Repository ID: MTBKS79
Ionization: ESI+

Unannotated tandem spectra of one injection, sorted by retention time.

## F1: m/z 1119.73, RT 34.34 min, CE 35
strong (>30%): 779.44 795.28 957.41 1092.82
medium (5-30%): 532.65 584.34 777.38 794.51 956.15 1041.40

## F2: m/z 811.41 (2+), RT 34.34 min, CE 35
strong (>30%): 680.48 736.60
medium (5-30%): 666.18 679.85 722.70 737.42 788.59 793.28 1164.48 1165.60

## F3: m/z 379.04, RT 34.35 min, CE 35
strong (>30%): 309.98 310.96

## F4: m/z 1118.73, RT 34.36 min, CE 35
strong (>30%): 794.42 956.39
medium (5-30%): 662.54 687.25 776.55 800.38 957.05 966.39 1060.56 1099.94

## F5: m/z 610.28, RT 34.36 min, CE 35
strong (>30%): 397.23 448.18
medium (5-30%): 195.20 365.25 368.24 398.33 436.14 449.17 577.30 578.36

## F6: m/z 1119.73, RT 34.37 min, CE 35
strong (>30%): 794.37 795.45 957.24
medium (5-30%): 702.59 819.70 921.52 939.00 956.13 999.40 1031.78

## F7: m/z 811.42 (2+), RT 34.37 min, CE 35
strong (>30%): 736.61
medium (5-30%): 666.05 679.88 680.52 722.64 737.47 788.00 788.68 1164.57 1165.56

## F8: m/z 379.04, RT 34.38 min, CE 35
strong (>30%): 310.00 310.97

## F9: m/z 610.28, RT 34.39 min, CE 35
strong (>30%): 397.20 448.23
medium (5-30%): 195.11 365.21 368.13 398.19 436.13 449.24 577.29 578.36

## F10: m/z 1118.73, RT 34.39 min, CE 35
strong (>30%): 794.31 956.40
medium (5-30%): 749.43 902.34 1100.47
weak (<5%): 419.31 518.49 776.58 805.87 1064.49

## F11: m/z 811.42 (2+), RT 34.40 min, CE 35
strong (>30%): 680.11 736.33 737.04
medium (5-30%): 666.50 680.99 722.62 788.15 1065.46 1164.53 1165.49

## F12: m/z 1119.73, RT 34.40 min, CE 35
strong (>30%): 795.38 956.72 957.48
medium (5-30%): 794.37 834.47 837.37 868.22 908.66 1065.63 1087.49
